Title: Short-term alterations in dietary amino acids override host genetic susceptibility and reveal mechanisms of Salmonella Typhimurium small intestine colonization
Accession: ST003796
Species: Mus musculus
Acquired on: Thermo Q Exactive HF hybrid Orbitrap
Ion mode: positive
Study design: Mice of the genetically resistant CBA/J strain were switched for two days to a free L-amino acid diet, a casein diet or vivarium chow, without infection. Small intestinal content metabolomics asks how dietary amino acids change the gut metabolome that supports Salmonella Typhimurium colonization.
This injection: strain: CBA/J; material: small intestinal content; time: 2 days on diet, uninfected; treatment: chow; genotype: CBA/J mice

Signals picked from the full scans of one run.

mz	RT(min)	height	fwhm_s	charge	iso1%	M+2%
465.2515	7.12	3.9e5	5	-	-	-
244.1405	7.12	2.4e6	5	1	10	-
472.3242	7.12	1.2e6	5	1	25	-
315.1701	7.12	1.1e6	5	-	-	-
187.1078	7.12	1.1e6	17	-	-	-
409.2056	7.12	9.5e5	7	1	21	-
230.1500	7.12	9.0e5	4	1	11	-
222.0874	7.12	4.2e5	5	-	-	-
244.0929	7.13	8.0e5	4	1	17	-
311.1236	7.14	8.6e5	4	1	14	-
128.0706	7.14	6.1e5	22	-	-	-
851.4598	7.14	5.9e5	5	-	-	-
305.1342	7.15	9.3e5	8	1	13	-
314.1709	7.15	5.2e5	13	-	-	-
342.1559	7.15	4.6e5	5	-	-	-
212.1030	7.15	1.0e6	5	1	9	-
396.1853	7.16	9.1e5	5	1	17	-
851.7105	7.17	5.3e5	6	-	-	-
374.2033	7.17	2.5e6	5	1	16	-
373.2808	7.17	1.3e6	5	-	-	-
348.1400	7.18	4.6e5	8	1	17	-
271.1288	7.18	7.4e5	5	1	14	-
990.9848	7.18	9.9e5	5	2	105	-
658.4244	7.18	7.8e5	4	1	36	9
110.0712	7.18	5.9e5	5	1	7	-
621.3968	7.19	4.6e5	5	1	34	-
338.1344	7.19	4.2e5	6	1	16	-
485.2717	7.19	5.0e5	5	1	23	-
861.9671	7.20	4.7e5	5	-	-	-
458.2607	7.20	4.6e5	6	-	-	-
196.1082	7.20	4.5e5	5	1	10	-
861.7165	7.20	4.5e5	4	2	77	-
288.1553	7.21	7.6e5	13	-	-	-
269.1133	7.21	4.2e5	5	-	-	-
397.1717	7.22	6.9e5	5	1	20	-
146.0812	7.22	3.4e6	5	-	-	-
254.1862	7.22	4.2e5	6	-	-	-
217.1184	7.23	2.7e6	2	-	-	-
173.0922	7.23	2.3e6	2	1	9	-
388.2188	7.25	5.0e5	4	1	17	-
173.0922	7.25	3.1e6	2	1	7	-
348.1763	7.25	1.0e6	6	1	17	-
203.1139	7.25	6.6e5	6	-	-	-
447.1584	7.25	4.2e5	6	1	20	-
425.1763	7.25	5.0e5	6	1	18	9
129.1022	7.26	1.3e6	2	-	-	-
129.0658	7.26	4.0e5	5	-	-	-
188.0918	7.27	1.1e6	5	1	9	-
259.1288	7.27	6.3e5	6	-	-	-
129.1022	7.27	1.4e6	4	1	8	-
364.1612	7.27	7.9e5	6	-	-	-
218.1217	7.27	5.3e5	6	-	-	-
320.1814	7.27	5.2e5	6	1	15	-
401.2869	7.28	9.8e5	5	1	18	-
437.2392	7.28	3.8e5	5	-	-	-
587.8282	7.29	6.9e5	5	1	21	-
522.8058	7.29	4.3e5	5	2	45	-
161.0921	7.29	1.6e6	1	-	-	-
175.1078	7.30	4.2e5	9	-	-	-
244.1292	7.30	7.9e5	6	1	13	-
588.3298	7.31	3.7e5	5	-	-	-
834.4134	7.31	4.1e5	5	2	85	-
257.1131	7.31	4.1e5	14	-	-	-
431.2133	7.32	4.4e5	9	1	18	-
245.1131	7.32	1.9e6	2	-	-	-
161.0921	7.33	3.3e6	3	1	6	-
159.0765	7.33	1.0e6	5	1	7	-
266.1862	7.33	8.4e5	6	1	14	-
374.1192	7.34	7.2e5	6	1	14	-
769.3901	7.34	3.8e5	4	2	75	-
271.1512	7.34	3.7e5	7	-	-	-
347.1923	7.34	3.2e6	5	1	15	1
369.1742	7.34	9.3e5	4	1	17	-
492.3178	7.34	5.6e5	5	1	25	-
444.2086	7.36	4.3e5	7	-	-	-
275.1348	7.36	1.4e6	5	-	-	-
376.1712	7.36	1.2e6	6	1	16	-
757.3873	7.36	6.8e5	5	1	40	13
844.3827	7.36	5.2e5	5	2	91	-
417.2453	7.36	4.8e5	6	-	-	-
233.1132	7.37	1.3e6	5	-	-	-
705.4289	7.37	5.8e5	5	1	38	-
492.1835	7.37	4.6e5	5	1	22	-
331.1246	7.38	1.0e6	10	-	-	-
232.1292	7.38	6.1e5	5	1	10	-
302.1345	7.38	5.4e5	8	1	13	-
262.1397	7.38	4.5e5	6	1	15	-
283.1400	7.38	7.8e5	5	1	15	-
712.3772	7.39	1.3e6	5	1	36	8
366.2134	7.39	7.7e5	11	-	-	-
260.1241	7.40	2.0e6	14	1	11	-
356.6922	7.40	7.0e5	6	2	43	-
74.0600	7.40	1.1e6	6	-	-	-
102.0550	7.41	1.2e6	5	-	-	-
362.1919	7.41	6.6e5	5	1	17	-
204.0867	7.41	5.1e5	5	-	-	-
636.8495	7.41	4.7e5	5	2	38	-
174.0874	7.41	4.1e5	5	-	-	-
184.0718	7.41	1.9e6	5	1	8	-
205.1184	7.41	1.7e6	5	1	9	-
